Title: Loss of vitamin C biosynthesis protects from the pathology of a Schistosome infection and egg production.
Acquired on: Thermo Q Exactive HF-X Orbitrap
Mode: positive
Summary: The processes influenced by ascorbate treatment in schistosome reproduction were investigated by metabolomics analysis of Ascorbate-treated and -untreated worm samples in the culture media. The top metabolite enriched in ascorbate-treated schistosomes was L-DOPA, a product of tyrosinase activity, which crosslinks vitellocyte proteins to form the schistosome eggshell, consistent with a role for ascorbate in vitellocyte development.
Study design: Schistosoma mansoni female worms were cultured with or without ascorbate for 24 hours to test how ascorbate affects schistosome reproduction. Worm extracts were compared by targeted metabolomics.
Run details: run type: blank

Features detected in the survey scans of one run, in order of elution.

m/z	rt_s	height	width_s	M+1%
101.060	695	4.2e4	21	-
251.054	695	3.6e4	7	-
97.065	695	3.5e4	15	-
317.934	696	4.9e4	15	-
161.128	698	1.0e5	20	-
142.948	698	5.0e4	29	-
119.126	698	4.7e4	53	-
181.096	698	4.5e4	31	-
226.971	698	4.3e4	34	-
625.234	698	4.1e4	41	-
774.269	698	4.1e4	20	-
256.175	698	3.9e4	45	-
124.087	699	2.4e5	8	-
212.101	699	1.4e5	5	-
118.065	699	6.0e4	9	-
283.174	699	5.4e4	42	-
170.117	699	5.3e4	13	-
214.983	699	4.8e4	16	-
150.026	699	4.5e4	19	-
88.077	699	3.8e4	8	-
606.367	700	5.8e4	7	-
496.302	700	5.2e4	76	-
139.123	700	4.4e4	87	-
154.005	700	4.0e4	12	-
142.086	702	4.0e4	32	-
604.352	703	4.9e4	47	-
318.300	703	4.6e4	22	-
482.404	703	3.6e4	15	-
212.089	705	1.1e5	10	-
156.113	705	6.5e4	73	-
242.174	705	4.3e4	17	-
414.320	706	1.4e5	80	-
474.289	706	4.8e4	27	-
93.070	706	3.6e4	42	-
205.047	706	3.5e4	6	-
170.128	707	2.1e5	81	-
502.372	707	1.8e5	184	-
118.065	707	7.1e4	6	-
74.061	707	5.9e4	28	-
206.128	707	4.1e4	20	-
144.101	707	4.0e4	10	-
278.902	707	3.9e4	12	-
165.050	708	4.5e5	156	-
156.080	708	4.5e4	20	-
206.066	708	4.2e4	22	-
111.044	708	4.0e4	29	-
472.274	708	3.5e4	24	-
438.840	709	6.6e4	20	-
367.910	709	5.2e4	32	-
317.933	709	5.0e4	21	-
197.016	709	3.7e4	49	-
493.176	710	5.2e4	16	-
257.967	710	4.9e4	23	-
190.071	710	4.8e4	9	-
170.117	710	4.4e4	15	-
139.987	710	3.6e4	15	-
119.085	710	3.6e4	21	-
104.107	711	6.3e5	5	-
239.105	711	2.5e5	9	-
143.081	711	8.7e4	20	-
138.055	711	5.9e4	30	-
454.814	711	5.2e4	36	-
453.878	711	4.8e4	5	-
92.057	711	4.5e4	12	-
397.294	711	4.4e4	9	-
420.317	713	5.3e4	21	-
210.133	713	4.8e4	32	-
328.160	713	4.8e4	12	-
294.205	713	4.4e4	16	-
263.204	713	4.2e4	17	-
128.953	714	5.0e5	57	-
96.922	714	6.5e4	14	-
188.092	714	5.5e4	38	-
105.070	714	5.0e4	20	-
370.981	714	4.9e4	47	-
158.922	714	4.2e4	9	-
652.840	714	4.0e4	15	-
160.901	715	2.2e5	74	-
376.898	715	5.5e4	16	-
115.094	715	4.9e4	21	-
516.299	715	4.4e4	13	-
210.997	716	8.3e4	56	-
357.066	716	4.1e4	36	-
142.947	717	3.5e4	7	-
212.100	718	2.0e5	30	-
212.153	718	8.8e4	30	-
72.081	718	5.3e4	17	-
124.087	720	2.4e5	20	-
212.089	720	1.3e5	7	-
540.328	720	6.7e4	64	-
157.073	720	5.6e4	42	-
415.323	720	5.5e4	30	-
397.294	720	4.8e4	10	-
166.107	721	7.7e4	7	-
356.069	721	4.9e4	16	-
194.997	721	4.4e4	31	-
97.065	721	3.5e4	13	-
172.133	722	4.2e4	29	-
212.089	723	1.8e5	8	-
72.081	723	1.4e5	47	-
212.084	723	4.6e4	18	-
82.052	723	4.6e4	40	-
105.070	723	3.6e4	6	-
206.991	723	3.6e4	10	-
591.427	723	3.5e4	12	-
274.993	724	4.2e4	41	-
476.305	724	4.0e4	45	-
145.097	724	4.0e4	40	-
115.094	725	5.4e4	15	-
122.106	727	7.4e4	52	-
181.097	727	6.2e4	22	-
92.070	727	4.5e4	44	-
181.169	727	3.7e4	30	-
270.154	727	3.6e4	9	-
228.231	728	1.0e5	16	-
204.995	728	7.5e4	7	-
118.065	728	7.3e4	15	-
347.334	728	6.9e4	70	-
160.096	728	5.5e4	61	-
74.061	728	4.8e4	8	-
252.048	728	4.1e4	10	-
308.185	728	4.0e4	8	-
134.117	728	3.8e4	13	-
194.081	728	3.6e4	15	-
147.109	729	7.9e4	20	-
169.095	729	7.0e4	29	-
481.015	729	5.6e4	20	-
139.075	729	3.8e4	6	-
191.076	730	2.3e5	24	-
358.199	730	2.1e5	14	-
147.145	730	9.0e4	15	-
213.094	730	7.4e4	16	-
518.316	730	7.1e4	27	-
153.063	730	6.4e4	9	-
339.970	730	5.7e4	67	-
239.027	730	5.6e4	21	-
108.081	730	3.8e4	7	-
85.084	731	1.5e5	21	-
207.017	731	1.1e5	65	-
363.046	731	9.8e4	15	-
327.079	731	7.9e4	18	-
448.116	731	7.3e4	14	-
235.080	731	6.5e4	38	-
251.054	731	6.3e4	27	-
142.086	731	6.0e4	37	-
270.147	731	5.2e4	24	-
370.121	731	4.4e4	13	-
239.138	731	4.3e4	64	-
262.111	731	4.0e4	18	-
433.329	732	5.5e4	88	-
96.057	732	4.5e4	12	-
178.035	732	4.3e4	35	-
328.160	732	3.9e4	14	-
357.066	732	3.6e4	8	-
77.862	732	3.5e4	10	-
110.071	733	1.3e6	16	-
212.101	733	2.3e5	45	-
207.050	733	1.1e5	18	-
122.107	733	6.4e4	10	-
503.375	733	5.9e4	51	-
774.271	733	4.7e4	21	-
88.091	733	4.5e4	72	-
101.060	733	4.4e4	10	-
384.221	733	3.8e4	14	-
194.084	735	1.4e5	16	-
212.037	735	1.2e5	65	-
212.164	735	9.6e4	13	-
164.091	735	6.4e4	58	-
157.097	735	5.9e4	59	-
212.078	735	5.6e4	16	-
400.243	735	4.8e4	57	-
242.174	735	4.4e4	25	-
118.077	735	3.8e4	27	-
171.112	736	1.4e6	13	-
124.087	736	2.5e5	16	-
496.303	736	6.3e4	10	-
179.063	736	5.8e4	12	-
247.165	737	3.2e5	37	-
385.028	737	8.3e4	20	-
244.190	737	7.1e4	30	-
140.107	737	7.1e4	17	-
606.368	737	5.3e4	30	-
162.906	737	4.4e4	18	-
263.027	737	4.1e4	8	-
194.102	737	3.9e4	55	-
126.066	737	3.5e4	10	-
129.102	738	1.3e5	25	-
118.083	738	1.1e5	15	-
185.050	738	6.3e4	13	-
502.996	738	4.9e4	22	-
147.117	739	8.5e4	10	-
344.227	739	7.5e4	8	-
82.065	739	6.4e4	45	-
138.055	739	5.4e4	18	-
153.066	739	4.5e4	25	-
154.005	739	4.0e4	9	-
387.148	739	3.8e4	10	-
134.081	739	3.7e4	13	-
206.128	739	3.7e4	12	-
212.152	740	1.2e5	50	-
